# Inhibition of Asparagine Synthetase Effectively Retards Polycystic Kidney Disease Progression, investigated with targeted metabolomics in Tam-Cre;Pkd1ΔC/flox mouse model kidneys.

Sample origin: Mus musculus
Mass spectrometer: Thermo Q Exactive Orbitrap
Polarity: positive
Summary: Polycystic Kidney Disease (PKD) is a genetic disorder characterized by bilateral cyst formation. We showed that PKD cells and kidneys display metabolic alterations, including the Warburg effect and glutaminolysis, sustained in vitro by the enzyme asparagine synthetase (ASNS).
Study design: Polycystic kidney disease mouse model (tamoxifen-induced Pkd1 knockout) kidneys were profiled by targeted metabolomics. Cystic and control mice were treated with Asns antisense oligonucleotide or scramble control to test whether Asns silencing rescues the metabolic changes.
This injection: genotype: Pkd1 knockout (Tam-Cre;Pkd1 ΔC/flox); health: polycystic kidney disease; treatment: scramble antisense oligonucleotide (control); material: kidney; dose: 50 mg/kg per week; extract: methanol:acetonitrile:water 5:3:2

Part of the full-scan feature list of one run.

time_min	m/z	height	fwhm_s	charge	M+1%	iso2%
3.82	772.527	2.4e5	5	-	-	-
3.82	371.264	1.9e5	2	-	-	-
3.82	422.751	1.8e5	2	-	-	-
3.82	429.750	1.6e5	2	-	-	-
3.82	398.767	1.6e5	4	-	-	-
3.82	288.633	9.1e5	1	2	42	-
3.82	422.732	7.7e5	3	2	63	-
3.82	407.756	6.3e5	4	2	58	-
3.82	274.625	4.7e5	1	-	-	-
3.82	433.297	4.0e5	4	-	-	-
3.82	289.631	3.4e5	1	-	-	-
3.82	286.635	2.3e5	1	-	-	-
3.83	431.756	9.3e5	3	-	-	-
3.83	436.766	7.2e5	3	-	-	-
3.83	445.265	5.0e5	2	-	-	-
3.83	494.324	4.8e5	1	-	-	-
3.83	74.060	2.1e5	9	-	-	-
3.83	449.726	2.0e5	3	-	-	-
3.83	110.018	1.2e6	2	-	-	-
3.83	70.013	2.5e5	4	-	-	-
3.83	497.225	2.0e5	1	-	-	-
3.83	201.975	1.7e5	1	-	-	-
3.83	429.187	1.3e5	2	-	-	-
3.83	131.035	4.1e5	1	-	-	-
3.83	113.029	3.1e5	4	-	-	-
3.83	123.049	1.6e5	3	-	-	-
3.84	206.020	2.5e5	6	-	-	-
3.84	106.520	1.7e5	1	-	-	-
3.84	330.675	2.1e5	4	-	-	-
3.84	327.919	1.1e5	1	-	-	-
3.85	113.518	2.9e5	1	-	-	-
3.85	201.976	2.4e5	1	-	-	-
3.85	596.356	3.1e5	3	-	-	-
3.85	90.510	1.2e5	2	-	-	-
3.85	158.096	1.0e5	2	-	-	-
3.86	130.050	1.2e5	1	-	-	-
3.86	88.076	1.0e5	4	-	-	-
3.86	524.371	1.1e6	4	1	26	-
3.86	121.065	1.3e5	2	-	-	-
3.86	271.227	1.3e5	1	-	-	-
3.87	310.162	8.9e5	5	2	35	-
3.87	346.154	2.8e5	4	-	-	-
3.87	152.489	1.6e5	3	-	-	-
3.87	228.008	1.3e5	1	-	-	-
3.87	325.641	2.2e5	2	-	-	-
3.88	201.975	2.5e5	1	-	-	-
3.88	94.547	2.6e5	8	-	-	-
3.88	449.726	1.3e5	1	-	-	-
3.88	130.979	1.2e5	3	-	-	-
3.88	129.536	4.1e5	8	-	-	-
3.88	341.924	1.4e5	5	-	-	-
3.88	119.957	1.2e5	2	-	-	-
3.88	120.013	1.2e5	2	-	-	-
3.89	117.028	6.8e5	9	-	-	-
3.89	119.026	3.1e5	12	-	-	-
3.89	316.891	2.7e5	2	-	-	-
3.89	133.927	1.9e5	2	-	-	-
3.89	79.018	1.7e5	2	-	-	-
3.89	176.952	1.4e5	1	-	-	-
3.89	318.887	1.5e6	3	-	-	-
3.89	131.035	8.0e5	2	-	-	-
3.89	213.983	6.1e5	3	-	-	-
3.89	320.883	4.2e5	4	-	-	-
3.89	170.961	3.8e5	3	-	-	-
3.89	197.001	2.2e5	9	-	-	-
3.89	173.958	1.7e5	4	-	-	-
3.89	160.984	1.4e5	5	-	-	-
3.89	118.029	1.4e5	2	-	-	-
3.89	279.857	1.3e5	2	-	-	-
3.89	175.090	1.2e5	2	-	-	-
3.90	201.976	6.0e5	2	-	-	-
3.90	131.930	6.0e5	3	-	-	-
3.90	277.860	5.0e5	2	-	-	-
3.90	155.987	3.9e5	7	-	-	-
3.90	143.959	3.7e5	2	-	-	-
3.90	149.940	3.2e5	2	-	-	-
3.90	215.980	2.7e5	3	-	-	-
3.90	158.949	1.8e5	3	-	-	-
3.90	252.401	1.7e5	3	-	-	-
3.90	177.980	1.7e5	8	-	-	-
3.90	130.008	1.3e5	2	-	-	-
3.90	183.986	1.2e6	8	1	11	-
3.90	111.023	6.0e5	4	-	-	-
3.90	117.530	5.2e5	5	-	-	-
3.90	295.871	2.7e5	3	-	-	-
3.90	303.884	2.3e5	3	-	-	-
3.90	254.915	2.3e5	2	-	-	-
3.90	822.810	1.9e5	2	-	-	-
3.90	161.995	1.3e5	3	-	-	-
3.91	196.017	7.8e5	11	-	-	-
3.91	137.988	7.5e5	8	-	-	-
3.91	96.961	3.3e5	4	-	-	-
3.91	299.913	3.1e5	4	-	-	-
3.91	119.517	2.5e5	7	-	-	-
3.91	203.971	2.1e5	2	-	-	-
3.91	153.959	1.7e5	2	-	-	-
3.91	461.815	1.2e5	2	-	-	-
3.91	199.975	1.3e6	3	-	-	-
3.91	241.884	1.2e6	3	-	-	-
3.91	172.006	9.4e5	9	-	-	-
3.91	167.013	7.0e5	3	-	-	-
3.91	141.995	5.7e5	9	-	-	-
3.91	280.916	4.7e5	2	-	-	-
3.91	798.774	2.8e5	3	-	-	-
3.91	140.951	1.9e5	6	-	-	-
3.91	420.788	1.8e5	2	-	-	-
3.91	69.495	1.8e5	2	-	-	-
3.91	878.851	1.6e5	3	-	-	-
3.91	78.500	1.2e5	3	-	-	-
3.92	105.520	1.3e6	9	-	-	-
3.92	139.041	5.3e5	3	-	-	-
3.92	98.016	4.5e5	4	-	-	-
3.92	125.536	4.5e5	6	-	-	-
3.92	288.892	3.0e5	3	-	-	-
3.92	77.001	2.8e5	3	-	-	-
3.92	285.400	2.8e5	2	-	-	-
3.92	301.887	2.6e5	3	-	-	-
3.92	124.087	2.3e5	1	-	-	-
3.92	242.884	2.0e5	3	-	-	-
3.92	196.997	1.8e5	6	-	-	-
3.92	169.997	1.5e5	5	-	-	-
3.92	88.076	1.4e5	2	-	-	-
3.92	119.029	1.1e6	5	-	-	-
3.92	98.510	1.0e6	5	-	-	-
3.92	200.000	7.9e5	8	-	-	-
3.92	259.894	5.8e5	5	-	-	-
3.92	89.011	5.0e5	4	-	-	-
3.92	97.969	4.9e5	4	-	-	-
3.92	799.048	3.4e5	1	-	-	-
3.92	822.560	3.4e5	5	-	-	-
3.92	169.006	3.3e5	6	-	-	-
3.92	160.970	2.9e5	5	-	-	-
3.92	101.012	2.1e5	2	-	-	-
3.92	132.975	1.5e5	10	-	-	-
3.92	69.994	1.3e5	5	-	-	-
3.92	98.014	1.3e6	1	-	-	-
3.92	90.005	8.5e5	9	-	-	-
3.92	113.029	5.1e5	2	-	-	-
3.92	145.986	2.2e5	5	-	-	-
3.92	456.168	2.1e5	6	-	-	-
3.92	199.949	2.0e5	5	-	-	-
3.92	83.536	1.9e5	4	-	-	-
3.93	107.020	8.5e5	7	-	-	-
3.93	329.919	4.4e5	4	-	-	-
3.93	313.929	2.3e5	5	-	-	-
3.93	78.500	2.2e5	3	-	-	-
3.93	124.978	1.4e5	5	-	-	-
3.93	200.996	1.1e6	11	-	-	-
3.93	224.012	6.8e5	13	-	-	-
3.93	326.920	5.4e5	5	-	-	-
3.93	142.959	5.0e5	10	-	-	-
3.93	246.862	3.8e5	4	-	-	-
3.93	163.984	2.8e5	8	-	-	-
3.93	121.966	1.9e5	8	-	-	-
3.93	128.951	1.7e5	11	-	-	-
3.93	464.722	1.2e5	3	-	-	-
3.94	138.995	1.4e6	12	-	-	-
3.94	155.991	1.1e6	9	-	-	-
3.94	119.523	6.1e5	7	-	-	-
3.94	157.974	5.0e5	9	-	-	-
3.94	247.943	4.1e5	6	-	-	-
3.94	300.920	3.1e5	6	-	-	-
3.94	78.999	3.0e5	2	-	-	-
3.94	878.752	2.8e5	3	-	-	-
3.94	193.504	2.6e5	4	-	-	-
3.94	505.749	2.4e5	3	-	-	-
3.94	303.904	2.2e5	9	-	-	-
3.94	272.914	2.1e5	6	-	-	-
3.94	120.526	2.1e5	6	-	-	-
3.94	143.981	1.9e5	2	-	-	-
3.94	119.957	1.3e5	4	-	-	-
3.94	139.963	1.6e6	8	-	-	-
3.94	131.035	6.6e5	3	-	-	-
3.94	183.982	4.1e5	8	-	-	-
3.94	127.979	3.2e5	4	-	-	-
3.94	138.980	3.1e5	5	-	-	-
3.94	111.530	2.9e5	5	-	-	-
3.94	249.593	2.5e5	6	-	-	-
3.94	89.003	2.3e5	7	-	-	-
3.94	157.006	2.2e5	3	-	-	-
3.94	234.459	1.8e5	7	-	-	-
3.94	157.988	1.6e5	6	-	-	-
3.94	133.032	1.5e5	5	-	-	-
3.95	114.964	1.1e6	8	-	-	-
3.95	91.505	9.1e5	5	-	-	-
3.95	520.340	5.1e5	5	-	-	-
3.95	181.996	4.9e5	5	-	-	-
3.95	107.517	4.6e5	5	-	-	-
3.95	188.000	3.7e5	8	-	-	-
3.95	129.979	3.6e5	9	-	-	-
3.95	67.996	2.7e5	10	-	-	-
3.95	364.798	1.8e5	6	-	-	-
3.95	120.026	1.7e5	6	-	-	-
3.95	113.518	1.7e5	2	-	-	-
3.95	173.985	1.5e5	5	-	-	-
3.95	81.521	1.1e6	9	-	-	-
3.95	287.633	9.3e5	5	-	-	-
3.95	105.016	8.9e5	6	-	-	-
3.95	167.013	5.3e5	7	-	-	-
3.95	161.494	4.6e5	5	-	-	-
